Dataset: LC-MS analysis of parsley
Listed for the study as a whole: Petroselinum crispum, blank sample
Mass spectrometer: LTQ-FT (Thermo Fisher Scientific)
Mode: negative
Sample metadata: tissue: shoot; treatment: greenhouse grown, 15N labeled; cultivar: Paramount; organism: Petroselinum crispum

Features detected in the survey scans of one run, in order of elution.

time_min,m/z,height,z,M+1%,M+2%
38.62,537.183,2.3e4,1,27,-
38.62,393.177,2.2e4,-,-,-
38.62,491.178,2.2e4,1,18,-
38.65,787.303,9.8e4,1,37,-
38.65,655.261,8.2e4,1,31,-
38.65,375.166,6.4e4,-,-,-
38.65,833.309,4.5e4,1,41,-
38.65,719.277,3.1e4,1,34,-
38.65,611.145,2.8e4,1,33,-
38.70,437.167,9.8e4,1,16,-
38.70,763.267,7.0e4,1,31,-
38.70,803.298,3.9e4,1,44,-
38.70,671.257,2.7e4,1,31,-
38.70,501.162,2.6e4,1,30,-
38.70,831.293,2.4e4,1,38,-
38.70,707.277,2.0e4,1,35,-
38.70,650.056,1.9e4,-,-,-
38.70,827.262,1.7e4,1,43,-
38.73,581.621,3.0e4,-,-,-
38.73,1163.334,2.1e4,1,72,-
38.73,1381.299,1.9e4,-,-,-
38.77,383.193,4.6e4,1,22,-
38.77,769.219,3.9e4,1,42,-
38.77,1087.261,3.8e4,-,-,-
38.77,495.209,2.9e4,1,15,-
38.77,650.044,2.8e4,-,-,-
38.77,645.204,2.6e4,1,29,-
38.77,1189.382,2.2e4,1,77,-
38.77,552.140,2.0e4,-,-,-
38.80,1095.300,4.0e4,1,47,14
38.80,613.215,2.6e4,-,-,-
38.80,1495.365,2.4e4,1,64,-
38.80,1233.377,1.9e4,1,64,-
38.80,1011.209,1.7e4,1,46,-
38.83,1088.241,8.6e4,2,100,-
38.83,561.126,4.6e4,1,28,-
38.83,1451.825,3.2e4,-,-,-
38.83,477.104,3.1e4,1,28,-
38.83,399.130,2.6e4,1,23,-
38.83,613.929,2.3e4,-,-,-
38.83,1169.285,2.1e4,1,59,-
38.83,736.710,2.0e4,-,-,-
38.83,552.538,1.8e4,-,-,-
38.83,145.035,1.7e4,-,-,-
38.87,1263.365,7.8e4,1,73,25
38.87,389.182,4.7e4,1,18,-
38.87,433.172,4.7e4,1,21,-
38.87,971.378,4.6e4,1,49,-
38.87,1187.369,2.9e4,1,48,-
38.87,581.603,2.4e4,-,-,-
38.87,745.202,2.3e4,-,-,-
38.87,526.214,2.1e4,-,-,-
38.87,763.339,1.9e4,1,41,-
38.91,435.188,2.9e4,-,-,-
38.91,867.350,2.6e4,1,36,-
38.91,1421.314,2.4e4,1,56,-
38.91,650.024,2.3e4,-,-,-
38.91,581.595,2.0e4,-,-,-
38.91,567.194,1.8e4,-,-,-
38.91,613.912,1.8e4,-,-,-
38.95,791.334,7.3e4,1,51,-
38.95,375.166,6.2e4,1,18,-
38.95,1165.385,5.9e4,1,55,24
38.95,873.397,4.5e4,1,50,-
38.95,821.382,4.3e4,1,35,-
38.95,1191.400,3.2e4,1,54,-
38.95,581.209,2.5e4,-,-,-
38.95,899.413,2.1e4,-,-,-
38.95,1233.350,1.7e4,-,-,-
38.98,1135.373,3.1e4,1,69,-
38.98,385.114,2.9e4,1,20,-
38.98,739.188,2.4e4,1,44,-
38.98,1083.357,2.3e4,-,-,-
38.98,711.287,2.0e4,1,28,-
39.02,699.251,6.7e4,1,38,8
39.02,651.290,3.4e4,-,-,-
39.02,593.152,3.3e4,-,-,-
39.02,827.188,3.1e4,1,40,-
39.02,803.392,2.7e4,1,30,-
39.02,825.340,2.4e4,1,42,-
39.02,650.034,1.8e4,-,-,-
39.05,419.102,3.5e4,-,-,-
39.05,605.285,2.6e4,-,-,-
39.05,526.221,2.1e4,-,-,-
39.08,683.147,7.2e4,1,26,8
39.08,619.188,4.0e4,1,27,-
39.11,1239.436,2.5e4,1,56,32
39.11,364.170,1.8e4,-,-,-
39.14,639.157,5.1e4,1,29,-
39.14,817.219,3.3e4,1,51,-
39.14,665.194,2.8e4,1,29,-
39.14,521.188,2.5e4,1,31,-
39.14,845.215,2.3e4,1,42,-
39.14,671.277,2.2e4,1,37,-
39.14,1163.385,1.7e4,1,51,-
39.17,489.162,2.9e4,-,-,-
39.17,799.185,2.4e4,1,40,-
39.17,827.392,2.2e4,1,35,-
39.17,1263.437,1.8e4,1,69,47
39.21,335.135,4.9e4,1,13,-
